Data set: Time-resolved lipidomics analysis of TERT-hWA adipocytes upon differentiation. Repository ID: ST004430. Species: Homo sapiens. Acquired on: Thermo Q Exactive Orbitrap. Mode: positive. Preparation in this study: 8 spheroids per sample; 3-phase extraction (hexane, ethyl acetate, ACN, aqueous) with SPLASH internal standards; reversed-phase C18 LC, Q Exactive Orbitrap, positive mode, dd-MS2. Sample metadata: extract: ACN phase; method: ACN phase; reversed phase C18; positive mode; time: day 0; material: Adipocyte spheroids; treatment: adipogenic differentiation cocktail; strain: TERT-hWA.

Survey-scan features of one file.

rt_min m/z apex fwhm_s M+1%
28.53 355.1732 6.0e4 231 -
28.62 527.4355 1.4e5 889 -
28.62 305.2524 1.2e5 430 -
28.62 750.5593 1.0e5 454 -
28.62 284.3313 5.7e4 80 -
28.62 311.2947 5.6e4 42 -
28.66 402.8247 7.6e4 892 -
28.66 301.1636 6.7e4 356 -
28.66 369.2971 4.7e4 40 -
28.70 557.4459 7.8e4 849 -
28.70 291.8717 6.2e4 175 -
28.70 285.2062 5.0e4 19 -
28.70 365.1934 4.2e4 13 -
28.75 360.2017 6.0e4 35 -
28.75 291.1568 5.9e4 19 -
28.75 279.1433 4.7e4 58 -
28.75 409.9178 4.4e4 16 -
28.79 316.1753 8.5e4 799 -
28.79 441.2105 6.3e4 165 -
28.79 362.2272 6.0e4 56 -
28.84 328.2484 5.8e4 93 -
28.84 278.1600 5.5e4 53 -
28.84 307.1894 5.2e4 45 -
28.84 391.2635 5.2e4 24 -
28.88 428.1993 1.5e5 647 -
28.88 251.1263 1.5e5 639 -
28.88 253.2164 8.8e4 759 -
28.88 626.2124 6.9e4 252 -
28.88 316.2120 6.5e4 257 -
28.93 628.1936 6.3e4 34 -
28.93 290.9524 5.7e4 45 -
28.93 536.8035 4.9e4 16 -
28.93 291.1944 4.7e4 27 -
28.97 352.2481 1.3e5 563 -
28.97 497.4249 9.1e4 860 -
28.97 470.8124 7.1e4 552 -
28.97 292.1758 5.2e4 27 -
29.01 305.1719 6.6e4 48 -
29.01 476.4188 5.9e4 64 -
29.01 284.2221 5.6e4 61 -
29.01 341.2674 4.9e4 29 -
29.01 418.2441 4.8e4 24 -
29.06 400.2973 8.0e4 623 -
29.06 425.9068 7.0e4 348 -
29.06 309.2838 6.9e4 416 -
29.10 480.1584 7.5e4 775 -
29.10 405.2640 5.9e4 112 -
29.10 280.1756 5.0e4 42 -
29.15 338.2690 1.2e5 499 -
29.15 332.0058 1.0e5 650 -
29.15 462.1470 9.3e4 172 -
29.15 562.5205 8.4e4 284 -
29.15 322.2956 6.4e4 19 -
29.15 344.1856 5.2e4 35 -
29.19 281.1363 1.0e5 663 -
29.19 364.2335 8.8e4 610 -
29.19 751.5629 5.8e4 29 -
29.23 264.9101 6.8e4 53 -
29.23 353.1940 6.6e4 90 -
29.23 369.2266 4.3e4 21 -
29.28 356.2794 1.5e5 621 -
29.28 325.1627 1.3e5 764 -
29.28 385.1541 9.5e4 977 -
29.28 289.1775 6.3e4 239 -
29.28 439.8724 4.8e4 56 -
29.32 326.2543 6.3e4 257 -
29.32 300.1137 5.7e4 24 -
29.37 332.8971 5.9e4 42 -
29.37 371.1013 5.5e4 56 -
29.37 291.1567 5.1e4 16 -
29.37 536.8033 4.8e4 16 -
29.41 353.1574 8.1e4 780 -
29.41 286.2016 7.5e4 865 -
29.41 585.4499 7.1e4 358 -
29.41 303.9851 6.7e4 377 -
29.46 429.2616 1.3e5 1006 -
29.46 378.3213 5.1e4 32 -
29.46 538.8006 5.1e4 53 -
29.50 252.1889 1.1e5 931 -
29.50 256.1626 5.1e4 32 -
29.50 493.4448 4.7e4 34 -
29.54 260.1860 1.5e5 714 -
29.54 281.1652 1.3e5 486 -
29.54 615.4880 9.6e4 772 -
29.54 646.4597 6.3e4 265 -
29.54 387.1360 5.6e4 24 -
29.54 280.1756 5.3e4 34 -
29.54 302.1591 5.2e4 21 -
29.59 554.1766 1.2e5 865 -
29.59 268.2122 1.1e5 1150 -
29.59 368.2923 8.1e4 650 -
29.59 253.1050 7.5e4 594 -
29.59 300.2169 6.1e4 361 -
29.59 357.2038 5.0e4 21 -
29.59 339.2886 4.9e4 16 -
29.63 553.1983 8.4e4 735 -
29.63 399.2002 7.3e4 748 -
29.63 300.2536 6.0e4 32 -
29.63 287.1478 4.6e4 27 -
29.68 376.2333 9.6e4 504 -
